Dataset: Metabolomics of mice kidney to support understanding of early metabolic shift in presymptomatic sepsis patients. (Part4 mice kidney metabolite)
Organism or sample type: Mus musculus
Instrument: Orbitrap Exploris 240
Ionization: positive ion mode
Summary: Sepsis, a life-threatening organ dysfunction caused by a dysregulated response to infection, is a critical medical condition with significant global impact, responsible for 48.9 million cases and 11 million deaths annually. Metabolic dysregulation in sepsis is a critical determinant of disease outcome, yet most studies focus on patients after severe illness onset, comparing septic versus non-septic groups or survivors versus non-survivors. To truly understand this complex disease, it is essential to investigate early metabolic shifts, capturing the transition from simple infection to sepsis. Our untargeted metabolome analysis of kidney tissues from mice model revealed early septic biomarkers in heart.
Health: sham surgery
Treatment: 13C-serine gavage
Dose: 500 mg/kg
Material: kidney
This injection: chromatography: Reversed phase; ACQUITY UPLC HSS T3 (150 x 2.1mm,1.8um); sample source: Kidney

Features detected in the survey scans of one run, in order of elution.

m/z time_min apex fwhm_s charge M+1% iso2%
225.121 5.01 2.6e5 3 - - -
246.206 5.01 2.6e5 3 - - -
338.182 5.01 1.8e5 3 - - -
132.958 5.02 9.3e5 52 - - -
498.256 5.02 8.8e5 3 1 25 -
413.214 5.02 2.6e5 3 - - -
320.170 5.02 2.6e5 3 1 11 -
70.065 5.02 2.5e5 3 - - -
490.287 5.02 2.3e5 3 - - -
246.145 5.02 2.1e5 2 - - -
326.182 5.03 2.3e5 3 - - -
155.082 5.03 1.5e5 3 - - -
271.500 5.03 1.5e5 3 - - -
387.272 5.04 6.7e5 3 1 17 -
257.113 5.04 6.2e5 3 - - -
632.842 5.04 2.6e5 3 2 57 -
422.565 5.04 1.6e5 3 - - -
529.225 5.05 9.8e5 3 - - -
153.066 5.05 7.4e5 3 - - -
138.043 5.05 4.5e5 3 - - -
187.108 5.05 4.1e5 3 - - -
515.192 5.05 3.9e5 2 - - -
370.209 5.05 3.8e5 3 - - -
471.220 5.05 3.8e5 3 - - -
599.091 5.05 3.3e5 3 - - -
276.144 5.05 3.1e5 3 - - -
369.013 5.05 2.2e5 3 - - -
313.126 5.05 2.1e5 3 - - -
310.176 5.06 1.0e6 7 1 16 -
129.055 5.06 4.8e5 3 - - -
416.006 5.06 2.5e5 3 - - -
384.068 5.06 1.4e5 3 - - -
217.118 5.07 9.2e5 3 - - -
417.246 5.07 8.0e5 3 1 18 -
201.123 5.07 5.7e5 3 - - -
316.187 5.07 3.6e5 3 - - -
288.144 5.07 3.0e5 3 - - -
442.770 5.07 1.7e5 3 1 37 -
147.076 5.07 1.3e5 5 - - -
561.936 5.07 1.3e5 3 - - -
307.122 5.08 1.2e6 3 1 17 -
388.154 5.08 1.1e6 3 1 14 -
223.118 5.08 9.9e5 22 1 11 -
274.176 5.08 3.8e5 3 - - -
345.225 5.08 1.5e5 3 - - -
225.645 5.09 4.3e5 3 - - -
269.113 5.11 3.1e5 3 - - -
199.180 5.11 3.0e5 7 1 12 -
374.240 5.11 1.9e5 3 - - -
411.235 5.11 1.8e5 3 - - -
286.679 5.11 1.7e5 3 - - -
222.079 5.11 1.6e5 3 - - -
488.235 5.11 1.6e5 3 - - -
284.099 5.12 1.2e6 3 1 11 -
152.057 5.12 1.1e6 3 - - -
189.123 5.12 1.0e6 3 - - -
342.127 5.12 4.0e5 3 - - -
306.081 5.12 3.5e5 3 - - -
267.098 5.12 2.4e5 3 - - -
331.234 5.12 2.3e5 3 - - -
246.206 5.12 1.6e5 3 - - -
284.124 5.13 5.3e5 3 1 15 -
302.135 5.13 5.0e5 3 - - -
320.145 5.13 2.7e5 3 - - -
430.230 5.13 2.4e5 3 - - -
225.121 5.13 2.2e5 3 - - -
332.182 5.13 1.4e5 3 - - -
246.145 5.14 3.1e5 4 - - -
187.144 5.14 2.6e5 3 - - -
320.170 5.14 2.1e5 3 - - -
332.170 5.14 1.7e5 4 - - -
387.272 5.14 1.3e5 6 - - -
478.245 5.14 1.3e5 3 - - -
362.691 5.14 1.2e5 3 2 48 -
89.060 5.15 1.1e6 4 1 5 -
241.118 5.15 6.0e5 3 - - -
280.129 5.15 5.9e5 3 - - -
258.145 5.15 4.4e5 3 - - -
240.134 5.15 4.1e5 2 - - -
173.078 5.15 3.2e5 4 - - -
409.220 5.15 3.1e5 3 - - -
168.123 5.15 2.3e5 4 - - -
133.086 5.15 2.2e5 4 - - -
353.553 5.15 1.9e5 3 3 54 -
296.124 5.15 1.7e5 3 - - -
529.825 5.15 1.6e5 3 - - -
349.549 5.15 1.3e5 3 - - -
265.182 5.16 2.5e5 3 - - -
245.113 5.16 2.0e5 3 - - -
408.188 5.16 1.6e5 3 - - -
114.066 5.16 1.4e5 28 - - -
444.260 5.18 3.5e5 2 2 34 -
90.055 5.18 3.3e5 4 - - -
357.250 5.18 2.2e5 3 - - -
114.055 5.18 2.0e5 4 - - -
292.169 5.18 1.6e5 2 - - -
215.660 5.18 1.3e5 4 - - -
243.183 5.19 8.7e5 2 2 27 -
499.288 5.19 8.6e5 4 1 28 -
253.118 5.19 8.0e5 3 1 12 -
485.359 5.19 3.4e5 2 - - -
275.075 5.19 3.3e5 3 - - -
276.144 5.19 2.6e5 4 1 12 -
487.299 5.19 2.1e5 3 - - -
345.213 5.19 1.5e5 3 - - -
400.201 5.20 1.1e6 3 2 36 -
334.690 5.20 8.3e5 3 2 32 -
99.044 5.20 5.8e5 3 - - -
236.128 5.20 2.9e5 9 1 12 -
274.165 5.20 1.3e5 3 - - -
375.188 5.20 1.3e5 3 - - -
262.645 5.21 3.1e5 3 - - -
165.031 5.21 2.5e5 8 - - -
524.283 5.21 1.2e5 3 - - -
208.133 5.22 1.1e6 6 1 16 -
556.309 5.22 7.8e5 3 1 29 -
244.191 5.22 6.5e5 3 - - -
555.252 5.22 4.9e5 3 1 24 -
310.140 5.24 7.5e5 3 1 18 -
86.096 5.24 7.5e5 3 - - -
389.251 5.24 2.6e5 3 - - -
211.105 5.25 6.6e5 3 - - -
144.065 5.26 4.7e5 3 - - -
69.033 5.26 4.1e5 3 - - -
288.144 5.26 2.1e5 3 - - -
152.057 5.26 1.6e5 5 - - -
365.235 5.26 1.4e5 3 - - -
117.959 5.27 7.7e5 6 - - -
241.116 5.27 6.5e5 3 - - -
120.065 5.27 6.5e5 3 - - -
283.129 5.27 3.5e5 3 - - -
334.186 5.27 3.5e5 3 - - -
201.123 5.27 2.9e5 4 - - -
357.213 5.27 2.5e5 3 - - -
282.142 5.27 1.5e5 3 - - -
171.113 5.27 1.3e5 4 - - -
359.240 5.28 5.7e5 4 1 17 9
455.748 5.28 2.5e5 3 2 56 -
283.176 5.28 2.4e5 3 - - -
462.269 5.28 1.7e5 3 2 37 -
551.312 5.28 1.4e5 3 2 55 -
245.100 5.29 5.0e5 7 - - -
240.102 5.29 4.3e5 3 - - -
253.118 5.29 3.4e5 4 - - -
235.111 5.31 9.2e5 3 1 10 -
365.128 5.31 4.3e5 3 - - -
346.197 5.31 3.5e5 3 - - -
533.236 5.31 2.3e5 3 - - -
72.081 5.32 1.5e6 4 1 5 -
239.137 5.32 4.8e5 3 - - -
320.175 5.32 2.4e5 2 - - -
402.246 5.32 2.2e5 4 1 15 -
209.092 5.32 1.4e5 5 - - -
192.138 5.33 9.4e5 4 1 12 -
302.196 5.33 6.8e5 3 - - -
262.165 5.33 1.7e5 3 - - -
586.831 5.33 1.5e5 3 - - -
333.177 5.33 1.3e5 3 - - -
307.065 5.34 1.2e6 3 - - -
345.225 5.34 4.7e5 3 1 16 -
297.108 5.34 2.3e5 3 - - -
323.039 5.34 2.2e5 3 - - -
637.355 5.34 1.8e5 3 2 76 -
359.229 5.34 1.7e5 3 - - -
201.123 5.35 1.1e6 3 1 9 -
117.959 5.35 7.8e5 14 - - -
470.309 5.35 3.2e5 3 - - -
130.086 5.35 3.0e5 4 - - -
373.256 5.35 1.9e5 3 - - -
311.124 5.35 1.9e5 3 - - -
293.113 5.35 1.8e5 3 - - -
389.251 5.35 1.4e5 3 - - -
279.134 5.36 8.1e5 3 1 15 -
352.198 5.36 7.4e5 3 - - -
294.145 5.36 4.3e5 3 - - -
321.706 5.36 2.1e5 3 - - -
276.108 5.36 1.7e5 10 - - -
227.248 5.36 1.3e5 3 - - -
118.086 5.37 9.9e5 46 - - -
421.193 5.37 4.4e5 3 - - -
276.181 5.37 4.3e5 3 - - -
373.220 5.37 3.0e5 3 - - -
250.144 5.37 3.0e5 7 1 15 -
190.107 5.37 2.6e5 3 - - -
424.741 5.37 2.3e5 3 2 56 -
225.073 5.37 1.5e5 3 - - -
220.146 5.37 1.5e5 3 - - -
150.055 5.39 1.3e6 3 - - -
303.145 5.39 7.9e5 3 1 16 -
332.171 5.39 5.3e5 3 - - -
183.076 5.39 4.7e5 3 - - -
136.062 5.39 4.5e5 3 - - -
182.081 5.39 3.8e5 3 - - -
172.097 5.39 3.6e5 3 - - -
331.234 5.39 3.3e5 3 - - -
591.656 5.39 2.2e5 3 3 107 -
151.061 5.39 1.7e5 3 - - -
272.160 5.39 1.6e5 3 - - -
101.060 5.39 1.3e5 9 - - -
294.181 5.40 1.2e6 3 1 16 -
